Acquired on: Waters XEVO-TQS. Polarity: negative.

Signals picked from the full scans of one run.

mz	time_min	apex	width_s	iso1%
101.088	5.81	1.2e6	37	-
304.791	5.81	1.0e6	14	-
62.213	5.85	1.5e6	14	-
175.055	5.85	1.4e6	12	-
305.175	5.85	1.2e6	37	-
208.803	5.88	1.5e6	20	-
112.872	5.88	1.3e6	33	-
62.021	5.88	1.3e6	20	-
118.892	5.88	1.3e6	14	-
135.031	5.88	1.2e6	12	-
194.779	5.88	8.9e5	18	-
201.055	5.88	8.7e5	16	-
119.212	5.88	7.5e5	16	-
157.125	5.91	1.4e6	59	-
233.009	5.91	1.4e6	10	-
61.509	5.91	1.2e6	16	-
61.893	5.91	1.1e6	20	-
198.814	5.91	9.2e5	18	-
112.744	5.98	1.3e6	49	-
292.945	5.98	9.2e5	24	-
219.946	5.98	7.5e5	29	-
269.061	6.02	1.1e6	14	-
170.637	6.02	8.8e5	33	-
200.991	6.02	8.0e5	22	-
112.616	6.05	1.4e6	65	-
220.138	6.05	1.4e6	29	-
118.700	6.05	1.4e6	33	-
286.862	6.05	1.3e6	29	-
155.203	6.05	1.1e6	37	-
240.950	6.05	1.1e6	16	-
170.573	6.08	1.3e6	39	-
177.169	6.08	9.7e5	10	-
241.078	6.12	1.3e6	10	-
187.095	6.12	1.2e6	29	-
59.972	6.12	1.2e6	16	-
163.080	6.12	1.1e6	12	-
174.543	6.12	9.7e5	18	-
97.053	6.12	8.7e5	14	-
170.957	6.15	1.4e6	49	-
112.680	6.19	1.1e6	37	-
